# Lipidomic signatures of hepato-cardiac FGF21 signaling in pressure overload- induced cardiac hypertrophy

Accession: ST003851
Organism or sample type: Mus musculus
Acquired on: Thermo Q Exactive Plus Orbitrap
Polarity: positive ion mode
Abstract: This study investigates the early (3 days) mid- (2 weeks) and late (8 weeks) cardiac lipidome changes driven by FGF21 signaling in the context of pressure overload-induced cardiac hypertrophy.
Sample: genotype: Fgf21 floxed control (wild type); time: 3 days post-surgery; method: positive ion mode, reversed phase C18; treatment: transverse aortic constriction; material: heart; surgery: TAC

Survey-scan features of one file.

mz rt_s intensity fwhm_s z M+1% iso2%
227.206 31 1.1e6 9 - - -
218.138 33 1.1e6 6 - - -
442.335 33 1.0e6 10 - - -
160.133 33 9.4e5 6 - - -
242.175 33 8.7e5 6 - - -
232.154 33 5.5e5 6 - - -
258.169 33 3.0e5 6 - - -
283.174 34 1.1e6 6 - - -
330.227 34 8.1e5 8 - - -
184.169 34 6.7e5 8 - - -
226.158 34 6.2e5 8 - - -
328.196 34 4.8e5 8 - - -
261.110 34 4.1e5 10 - - -
151.096 34 3.2e5 12 - - -
372.222 34 3.0e5 8 - - -
344.242 34 2.9e5 10 - - -
298.185 34 2.8e5 12 - - -
238.143 34 2.8e5 8 - - -
286.200 34 2.7e5 8 - - -
366.247 34 2.4e5 8 - - -
212.164 34 2.3e5 8 - - -
274.200 34 1.8e5 8 - - -
170.117 34 1.4e5 12 - - -
180.102 34 1.2e5 10 - - -
342.227 34 1.2e5 18 - - -
157.170 34 1.1e5 6 - - -
164.107 34 9.0e4 8 - - -
244.154 34 8.4e4 6 - - -
445.969 36 1.4e6 6 - - -
376.268 36 1.4e6 10 - - -
309.226 36 1.1e6 10 - - -
288.216 36 9.9e5 10 - - -
189.097 36 9.3e5 8 - - -
314.232 36 9.0e5 6 - - -
171.067 36 7.3e5 8 - - -
286.237 36 6.1e5 10 - - -
152.036 36 5.8e5 8 - - -
358.258 36 5.6e5 10 - - -
180.138 36 5.2e5 8 - - -
188.076 36 4.4e5 8 - - -
174.160 36 3.9e5 8 - - -
226.180 36 3.4e5 10 - - -
169.046 36 3.3e5 8 - - -
222.148 36 3.0e5 8 - - -
332.242 36 2.5e5 10 - - -
182.190 36 2.4e5 10 - - -
302.232 36 2.4e5 10 - - -
211.132 36 1.8e5 10 - - -
328.248 36 1.8e5 15 - - -
244.190 36 1.7e5 8 - - -
300.180 36 1.7e5 8 - - -
300.216 36 1.6e5 10 - - -
167.106 36 1.4e5 12 - - -
370.258 36 1.4e5 14 - - -
356.242 36 1.4e5 12 - - -
328.211 36 1.0e5 12 - - -
157.133 36 9.6e4 15 - - -
209.117 36 9.4e4 12 - - -
446.274 36 9.4e4 10 - - -
430.279 36 9.3e4 25 - - -
308.206 36 9.3e4 8 - - -
155.106 36 8.2e4 8 - - -
561.364 39 1.2e6 6 - - -
540.028 39 5.0e5 8 3 110 -
809.539 39 3.2e5 8 - - -
405.273 39 2.2e5 6 - - -
405.523 39 2.0e5 10 - - -
195.138 39 1.9e5 15 - - -
156.149 39 1.9e5 12 - - -
358.222 39 1.6e5 14 - - -
372.274 39 1.6e5 17 - - -
223.988 39 1.4e5 14 - - -
338.253 39 1.2e5 14 - - -
346.258 39 1.2e5 12 - - -
237.148 39 1.1e5 19 - - -
235.169 39 9.6e4 19 - - -
269.174 39 8.7e4 12 - - -
198.185 39 8.6e4 15 - - -
213.148 39 8.0e4 10 - - -
374.289 39 7.5e4 23 - - -
228.195 41 1.3e6 8 - - -
360.274 41 3.2e5 8 - - -
384.274 41 2.1e5 14 - - -
330.263 41 1.8e5 23 - - -
329.005 41 1.7e5 14 - - -
166.122 41 1.1e5 16 - - -
255.159 41 9.5e4 14 - - -
314.268 41 8.0e4 27 - - -
213.190 41 6.8e4 15 - - -
268.238 41 6.1e4 41 - - -
342.263 43 1.1e6 6 - - -
322.222 43 8.9e5 10 - - -
362.268 43 7.5e5 8 - - -
495.342 43 7.3e5 10 - - -
386.290 43 4.4e5 8 - - -
314.195 43 2.4e5 13 - - -
616.463 43 2.3e5 8 - - -
386.253 43 2.0e5 16 - - -
171.138 43 1.8e5 6 - - -
328.284 43 6.4e4 9 - - -
398.326 43 6.4e4 9 - - -
293.210 43 6.3e4 8 - - -
368.279 45 1.2e6 8 - - -
414.321 45 8.2e5 6 - - -
274.273 45 7.0e5 9 - - -
412.305 45 4.0e5 8 - - -
328.299 45 3.4e5 7 - - -
634.421 45 2.8e5 7 3 88 -
476.318 45 2.1e5 9 - - -
356.279 45 1.7e5 13 - - -
476.067 45 1.6e5 7 - - -
344.294 45 7.3e4 11 - - -
269.211 45 7.3e4 52 - - -
170.096 45 6.4e4 149 - - -
348.325 47 1.1e6 7 1 26 -
288.289 47 1.0e6 5 - - -
394.294 47 3.1e5 7 - - -
573.701 47 2.5e5 7 - - -
209.153 47 2.2e5 11 - - -
474.286 47 1.9e5 11 - - -
444.368 47 1.8e5 7 - - -
270.315 47 1.4e5 11 - - -
368.300 47 1.2e5 11 - - -
279.195 47 1.1e5 7 - - -
289.215 47 8.1e4 19 - - -
388.305 48 5.7e5 7 - - -
244.263 48 4.6e5 7 - - -
498.358 48 4.1e5 9 - - -
214.253 48 3.5e5 4 - - -
325.200 48 1.5e5 9 - - -
360.310 48 1.2e5 7 - - -
297.242 48 1.2e5 28 - - -
438.321 48 1.2e5 9 - - -
454.388 50 3.9e5 9 1 25 -
358.294 50 3.4e5 9 - - -
400.269 50 2.5e5 9 - - -
420.310 50 2.1e5 11 - - -
294.242 50 1.4e5 7 - - -
295.226 50 1.2e5 23 - - -
408.347 51 9.2e5 7 - - -
163.075 51 9.0e5 7 - - -
230.247 51 7.0e5 7 - - -
388.211 51 6.3e5 7 - - -
321.242 51 6.0e5 7 - - -
319.226 51 2.6e5 7 - - -
343.153 51 2.6e5 9 - - -
382.295 51 2.4e5 11 - - -
195.122 51 1.8e5 17 - - -
256.263 51 1.6e5 7 - - -
366.299 51 1.4e5 11 - - -
272.258 51 1.3e5 21 - - -
364.284 51 1.1e5 9 - - -
318.315 51 8.3e4 11 - - -
380.315 51 8.2e4 9 - - -
356.315 51 7.2e4 17 - - -
578.039 53 1.2e6 8 3 100 -
440.336 53 1.0e6 9 - - -
866.554 53 8.1e5 8 2 87 -
433.781 53 3.6e5 8 - - -
660.488 53 1.9e5 10 - - -
704.515 53 1.8e5 8 - - -
277.179 53 1.2e5 15 - - -
366.292 53 1.1e5 9 - - -
515.424 53 7.4e4 13 - - -
374.341 56 1.1e6 6 - - -
422.325 56 9.1e5 8 1 26 -
296.258 56 4.7e5 8 - - -
572.436 56 2.9e5 8 - - -
436.305 56 2.9e5 12 1 36 -
280.263 56 2.9e5 8 - - -
500.370 56 2.6e5 6 - - -
327.252 56 1.7e5 13 - - -
384.310 56 1.4e5 15 - - -
269.247 56 1.4e5 13 - - -
362.289 56 9.6e4 11 - - -
448.326 56 6.3e4 13 - - -
510.282 58 1.2e6 8 1 25 -
488.357 58 9.5e5 6 - - -
205.086 58 8.1e5 6 - - -
399.250 58 7.2e5 8 1 22 -
486.354 58 5.3e5 6 - - -
484.384 58 4.5e5 8 - - -
300.325 58 4.3e5 6 - - -
376.356 58 3.0e5 8 - - -
528.410 58 2.4e5 10 - - -
404.336 58 1.4e5 12 - - -
355.283 60 1.2e6 8 1 24 -
425.774 60 1.0e6 6 - - -
432.367 60 8.0e5 12 1 24 -
395.276 60 6.6e5 10 1 21 -
396.331 60 5.4e5 8 - - -
400.305 60 4.6e5 8 - - -
417.331 60 4.6e5 6 - - -
440.357 60 3.8e5 8 - - -
373.294 60 3.4e5 10 - - -
431.347 60 2.5e5 10 - - -
474.414 60 2.5e5 10 - - -
242.284 60 2.4e5 9 - - -
586.452 60 2.3e5 6 - - -
357.299 60 2.3e5 6 - - -
428.336 60 2.1e5 8 - - -
200.200 60 2.0e5 8 - - -
184.073 60 1.5e5 8 - - -
460.399 60 1.4e5 10 - - -
542.425 60 1.4e5 12 - - -
446.383 60 1.2e5 12 - - -
612.379 60 1.0e5 8 - - -
420.367 60 1.0e5 7 - - -
502.292 62 8.1e5 5 - - -
766.530 62 7.9e5 6 - - -
542.321 62 5.7e5 10 1 28 -
352.305 62 2.9e5 7 - - -
588.314 62 1.9e5 6 - - -
482.419 62 1.4e5 11 - - -
422.383 62 7.7e4 26 - - -
781.981 64 7.6e5 4 2 78 -
521.656 64 6.0e5 4 3 85 -
478.292 64 5.7e5 6 1 26 -
504.826 64 3.4e5 5 - - -
291.252 64 2.5e5 6 - - -
300.201 64 1.3e5 302 - - -
339.288 64 1.2e5 10 - - -
372.346 64 1.1e5 12 - - -
490.337 64 9.9e4 5 - - -
350.326 64 7.4e4 16 - - -
474.357 65 1.3e6 3 1 35 -
482.323 65 7.6e5 5 1 20 -
672.431 65 5.1e5 8 3 110 -
386.326 65 4.4e5 8 1 24 -
390.321 65 2.7e5 17 - - -
505.077 65 2.5e5 7 - - -
611.377 65 2.4e5 5 3 98 -
298.273 65 2.2e5 6 - - -
504.575 65 2.2e5 8 - - -
1008.143 65 2.0e5 6 2 104 -
343.331 65 1.9e5 11 - - -
528.307 65 1.5e5 10 - - -
385.378 65 1.3e5 4 - - -
410.347 65 1.1e5 4 - - -
505.327 65 8.0e4 6 - - -
346.346 65 6.8e4 19 - - -
303.231 66 6.0e5 4 - - -
780.510 66 3.2e5 4 1 39 -
390.336 66 3.1e5 4 - - -
258.279 66 3.0e5 7 - - -
574.431 66 2.4e5 4 1 32 -
384.346 66 1.5e5 4 - - -
287.236 66 1.1e5 10 - - -
348.289 66 8.5e4 11 - - -
464.816 66 8.4e4 4 - - -
284.294 66 7.1e4 4 - - -
736.484 67 6.0e5 6 1 35 -
468.368 67 1.5e5 6 - - -
662.447 67 1.5e5 4 1 52 -
270.279 67 1.3e5 5 - - -
318.300 67 8.9e4 5 - - -
366.336 68 7.4e5 4 - - -
530.405 68 5.6e5 5 1 31 -
618.421 68 2.9e5 6 - - -
572.452 68 1.8e5 5 - - -
350.305 68 1.7e5 8 - - -
544.421 68 1.4e5 5 - - -
737.567 68 9.2e4 8 1 63 -
720.489 68 7.0e4 5 - - -
692.458 69 1.0e6 5 1 35 -
486.379 69 9.4e5 5 1 31 -
305.247 69 6.8e5 7 1 20 -
326.378 69 4.3e5 5 - - -
392.352 69 3.6e5 6 - - -
500.394 69 3.0e5 5 - - -
528.425 69 2.8e5 5 - - -
508.339 69 1.9e5 6 - - -
406.367 69 1.6e5 6 - - -
676.463 69 1.2e5 6 - - -
441.321 69 1.1e5 5 - - -
472.363 69 1.0e5 5 - - -
496.420 69 7.6e4 30 - - -
554.405 69 6.2e4 5 - - -
300.289 71 9.1e5 5 - - -
450.357 71 7.2e5 6 1 28 -
282.279 71 5.0e5 5 - - -
574.394 71 4.3e5 5 1 33 -
484.399 71 4.1e5 6 - - -
397.294 71 3.4e5 6 - - -
456.368 71 3.1e5 6 - - -
384.394 71 1.4e5 14 - - -
470.383 71 1.3e5 6 - - -
498.414 71 1.2e5 5 - - -
567.364 72 9.6e5 7 2 66 -
530.368 72 5.4e5 10 1 27 -
412.341 72 3.3e5 11 1 26 -
1133.720 72 2.9e5 5 - - -
488.275 72 1.8e5 6 - - -
500.371 72 1.4e5 7 - - -
632.436 72 1.4e5 10 - - -
688.520 72 1.3e5 5 - - -
562.402 73 5.5e5 5 - - -
644.494 73 1.7e5 5 - - -
227.127 73 1.4e5 7 - - -
572.370 73 9.0e4 11 - - -
284.330 74 4.8e5 6 - - -
486.343 74 3.9e5 6 - - -
746.561 74 1.6e5 6 - - -
740.470 74 1.5e5 6 - - -
273.228 74 8.2e4 66 - - -
514.374 74 6.9e4 15 - - -
534.294 76 9.3e5 6 - - -
558.378 76 8.7e5 7 - - -
580.360 76 7.6e5 7 1 24 -
516.331 76 4.2e5 7 - - -
184.073 76 4.0e5 7 - - -
580.291 76 3.3e5 9 - - -
564.313 76 3.0e5 7 - - -
599.261 76 2.5e5 7 - - -
442.315 76 2.4e5 10 - - -
195.122 76 2.1e5 18 - - -
600.467 76 1.8e5 7 - - -
556.441 76 1.8e5 8 - - -
516.389 76 1.7e5 7 - - -
478.327 76 1.4e5 9 - - -
184.071 76 1.1e5 6 - - -
311.293 76 9.2e4 8 - - -
165.147 76 6.6e4 274 - - -
560.310 76 6.2e4 7 - - -
516.352 78 1.0e6 7 - - -
302.304 78 5.7e5 7 - - -
616.049 78 4.3e5 6 3 104 -
696.443 78 3.3e5 7 - - -
512.415 78 2.9e5 7 - - -
658.509 78 2.1e5 8 - - -
544.383 78 2.1e5 8 - - -
476.373 78 2.0e5 6 - - -
702.535 78 1.3e5 7 - - -
594.376 78 1.2e5 8 - - -
167.013 78 9.7e4 134 - - -
544.337 79 5.9e5 10 1 28 -
652.418 79 5.9e5 6 1 32 28
548.371 79 3.6e5 5 1 31 -
614.483 79 2.6e5 7 1 28 -
923.570 79 2.3e5 6 2 115 -
398.290 79 2.2e5 5 - - -
575.621 79 1.8e5 10 2 40 -
706.105 79 1.5e5 5 - - -
476.275 79 1.1e5 5 - - -
446.383 79 1.1e5 6 - - -
632.391 79 6.6e4 6 - - -
444.368 81 4.6e5 6 1 27 -
472.327 81 4.1e5 5 - - -
372.347 81 4.1e5 5 - - -
468.389 81 2.5e5 7 - - -
766.824 81 1.4e5 6 3 135 -
500.357 81 1.3e5 6 - - -
622.371 81 9.1e4 5 - - -
706.439 81 8.8e4 6 - - -
206.102 81 7.9e4 301 - - -
384.310 81 6.4e4 14 - - -
608.393 82 8.4e5 5 1 33 25
342.336 82 6.8e5 4 1 23 -
424.363 82 3.1e5 8 1 19 -
570.458 82 2.8e5 5 1 31 -
575.370 82 1.5e5 6 2 84 -
403.284 82 7.3e4 4 - - -
540.366 83 3.4e5 5 1 22 -
270.315 83 2.4e5 7 1 18 -
336.325 83 2.3e5 7 - - -
399.394 83 1.1e5 8 - - -
425.267 83 8.7e4 4 - - -
480.308 83 6.6e5 5 1 24 -
646.408 83 1.2e5 7 - - -
502.388 83 9.0e4 5 - - -
428.300 83 8.6e4 5 - - -
256.299 83 6.9e4 8 - - -
564.366 84 7.2e5 5 1 30 29
352.320 84 5.1e5 5 1 22 -
526.431 84 2.9e5 6 1 26 -
439.425 84 2.5e5 8 1 26 -
470.384 84 2.1e5 6 1 29 -
324.289 84 2.0e5 4 - - -
380.336 84 1.4e5 5 - - -
410.374 84 1.1e5 5 - - -
398.362 84 8.8e4 9 - - -
397.378 84 8.0e4 5 - - -
368.351 86 9.7e5 5 1 27 -
681.342 86 6.8e5 5 - - -
480.344 86 5.6e5 5 1 20 -
695.358 86 5.1e5 5 1 34 -
710.394 86 4.4e5 5 1 41 -
668.347 86 2.4e5 4 - - -
659.286 86 2.0e5 4 - - -
752.404 86 2.0e5 4 - - -
452.373 87 1.4e6 6 1 29 -
482.404 87 2.5e5 7 1 27 -
336.310 87 8.4e4 6 - - -
790.530 87 7.8e4 4 - - -
428.373 88 6.8e5 7 1 27 -
628.499 88 6.9e4 10 - - -
520.340 89 6.6e5 5 1 29 29
412.378 90 8.6e5 4 1 25 -
482.360 90 6.8e5 6 1 26 -
746.505 90 1.2e5 5 1 38 -
